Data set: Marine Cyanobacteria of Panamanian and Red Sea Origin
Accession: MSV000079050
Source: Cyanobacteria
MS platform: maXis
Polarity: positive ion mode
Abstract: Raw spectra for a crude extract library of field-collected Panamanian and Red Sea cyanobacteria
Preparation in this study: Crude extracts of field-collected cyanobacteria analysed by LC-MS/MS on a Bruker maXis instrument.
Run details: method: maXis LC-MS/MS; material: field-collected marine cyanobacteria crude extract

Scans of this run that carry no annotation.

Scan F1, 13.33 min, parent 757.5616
<peaks>
[236.149,12%]
[371.100,5%]
[376.243,5%]
[431.254,4%]
[432.234,12%]
[498.377,27%]
[499.384,7%]
[515.380,11%]
[516.380,6%]
[533.324,8%]
[544.365,4%]
[561.387,6%]
[645.440,10%]
[757.568,100%]
</peaks>

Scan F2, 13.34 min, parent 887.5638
<peaks>
[531.237,25%]
[532.241,8%]
[549.248,19%]
[550.252,7%]
[559.233,22%]
[560.235,6%]
[591.260,100%]
[592.262,34%]
[593.265,8%]
[608.262,14%]
[609.268,43%]
[610.274,19%]
[869.550,6%]
[887.566,87%]
</peaks>

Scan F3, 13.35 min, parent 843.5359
<peaks>
[235.104,13%]
[305.142,10%]
[503.244,82%]
[504.243,37%]
[505.246,10%]
[521.251,18%]
[522.256,12%]
[565.243,100%]
[566.245,32%]
[567.246,12%]
[784.579,13%]
[840.640,10%]
[841.567,9%]
[843.540,91%]
</peaks>

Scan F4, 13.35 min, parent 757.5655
<peaks>
[236.148,9%]
[371.105,5%]
[403.256,6%]
[431.253,11%]
[432.242,5%]
[480.368,6%]
[498.372,18%]
[499.379,10%]
[515.380,13%]
[516.376,4%]
[561.381,9%]
[645.442,15%]
[646.441,5%]
[757.565,100%]
</peaks>

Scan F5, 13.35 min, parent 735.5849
<peaks>
[146.119,31%]
[236.149,52%]
[279.136,24%]
[391.259,51%]
[472.351,23%]
[474.379,39%]
[521.393,48%]
[522.397,24%]
[539.398,20%]
[731.489,19%]
[733.491,23%]
[733.547,28%]
[733.644,20%]
[735.592,100%]
</peaks>

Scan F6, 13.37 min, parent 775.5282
<peaks>
[135.114,3%]
[263.088,7%]
[305.110,3%]
[551.282,6%]
[652.517,4%]
[660.471,3%]
[663.410,21%]
[664.412,7%]
[715.508,6%]
[720.461,3%]
[772.605,4%]
[773.549,5%]
[773.605,6%]
[775.533,100%]
</peaks>

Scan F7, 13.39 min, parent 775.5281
<peaks>
[221.080,4%]
[265.068,4%]
[285.096,5%]
[335.223,5%]
[474.379,4%]
[533.278,5%]
[551.268,5%]
[663.402,25%]
[664.410,8%]
[665.422,6%]
[717.522,4%]
[719.482,4%]
[772.557,4%]
[775.534,100%]
</peaks>

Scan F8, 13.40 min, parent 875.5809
<peaks>
[277.112,11%]
[305.103,17%]
[323.110,24%]
[324.115,17%]
[533.258,11%]
[592.267,20%]
[593.269,30%]
[594.279,21%]
[704.448,12%]
[815.562,11%]
[871.577,16%]
[872.620,67%]
[873.620,66%]
[875.585,100%]
</peaks>

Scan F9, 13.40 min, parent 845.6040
<peaks>
[235.093,11%]
[503.245,74%]
[504.250,19%]
[521.250,14%]
[565.244,100%]
[566.247,42%]
[649.476,10%]
[733.486,13%]
[783.587,20%]
[784.586,10%]
[785.642,11%]
[843.546,46%]
[843.605,86%]
[845.611,71%]
</peaks>

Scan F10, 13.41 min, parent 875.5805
<peaks>
[259.094,15%]
[305.102,23%]
[323.112,47%]
[324.116,10%]
[534.253,12%]
[592.272,12%]
[593.271,19%]
[703.442,12%]
[812.598,14%]
[815.564,22%]
[871.598,12%]
[872.617,70%]
[873.624,48%]
[875.584,100%]
</peaks>

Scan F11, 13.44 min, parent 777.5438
<peaks>
[203.073,8%]
[221.081,7%]
[239.088,7%]
[267.087,29%]
[285.097,20%]
[663.407,15%]
[664.409,17%]
[665.417,9%]
[715.501,9%]
[717.526,11%]
[721.488,7%]
[774.629,14%]
[775.532,72%]
[777.547,100%]
</peaks>

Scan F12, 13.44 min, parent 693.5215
<peaks>
[155.109,7%]
[239.130,5%]
[352.292,7%]
[411.274,5%]
[411.359,4%]
[689.481,6%]
[690.492,6%]
[690.687,5%]
[691.455,9%]
[693.526,100%]
</peaks>
